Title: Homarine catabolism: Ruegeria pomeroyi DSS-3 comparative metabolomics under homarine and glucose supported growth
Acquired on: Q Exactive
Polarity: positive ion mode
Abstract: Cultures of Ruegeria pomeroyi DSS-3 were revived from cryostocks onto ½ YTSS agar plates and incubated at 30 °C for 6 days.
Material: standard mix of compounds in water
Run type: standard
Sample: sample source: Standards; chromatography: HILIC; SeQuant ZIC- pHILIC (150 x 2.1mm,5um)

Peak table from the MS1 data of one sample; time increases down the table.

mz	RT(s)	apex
133.1013	101	1.5e4
67.0298	101	1.5e4
84.0643	102	1.1e5
133.0635	102	2.1e4
202.1437	102	2.0e4
95.0496	102	1.9e4
330.2637	102	1.7e4
119.0857	102	1.6e4
229.1913	102	1.5e4
131.1625	102	1.5e4
241.1545	103	1.2e5
313.1756	103	5.0e4
515.3151	103	4.7e4
256.1331	103	4.6e4
400.2440	103	3.5e4
73.0655	103	3.0e4
519.2994	103	2.5e4
383.2175	103	2.1e4
214.1436	103	2.0e4
200.1644	103	1.8e4
181.1222	103	1.7e4
195.1380	103	1.6e4
300.1920	103	1.5e4
536.3248	104	1.6e5
160.0968	104	5.7e4
555.3071	104	5.1e4
727.3864	104	4.8e4
520.3545	104	4.4e4
109.1015	104	3.5e4
197.1284	104	2.4e4
149.0597	104	2.3e4
262.1436	104	2.1e4
172.0604	104	2.0e4
169.1223	104	1.8e4
80.0268	104	1.8e4
240.1704	104	1.6e4
139.1117	104	1.6e4
227.1633	104	1.5e4
619.3622	105	1.3e5
561.3563	105	9.6e4
554.2543	105	7.9e4
149.1172	105	3.8e4
574.3521	105	3.3e4
561.2660	105	2.2e4
615.2391	105	1.8e4
577.3518	105	1.8e4
641.3430	105	1.7e4
250.9878	106	5.4e4
105.0451	106	5.0e4
256.1655	106	5.0e4
198.1852	106	4.0e4
285.2000	106	3.2e4
211.1692	106	2.9e4
128.1071	106	2.7e4
428.2756	106	2.2e4
196.0802	106	2.0e4
380.3370	106	2.0e4
230.1750	106	1.9e4
164.1070	106	1.9e4
137.0961	106	1.8e4
365.3163	106	1.7e4
318.1548	106	1.7e4
342.2022	107	7.2e4
129.0660	107	5.3e4
384.3581	107	4.4e4
578.3595	107	3.1e4
192.1747	107	2.8e4
212.1644	107	2.7e4
315.1581	107	2.6e4
395.2388	107	2.5e4
295.2098	107	2.3e4
130.1228	107	2.2e4
728.3898	107	2.0e4
155.1066	107	2.0e4
105.0701	107	2.0e4
121.1014	107	1.7e4
253.1545	107	1.6e4
353.3524	107	1.5e4
397.2696	108	3.2e4
93.0452	108	3.0e4
358.2333	108	2.0e4
141.0910	108	1.8e4
133.0634	108	1.6e4
521.3586	108	1.5e4
89.0602	108	1.5e4
332.1704	109	6.9e4
252.1231	109	6.1e4
170.1287	109	2.5e4
152.1070	109	2.4e4
423.1827	109	2.2e4
168.1383	109	1.8e4
286.2375	109	1.5e4
226.8848	109	1.5e4
243.2067	110	3.0e4
172.1331	110	2.4e4
195.1129	110	1.6e4
343.2056	110	1.6e4
350.1808	111	1.4e5
135.1016	111	4.8e4
187.1441	111	2.7e4
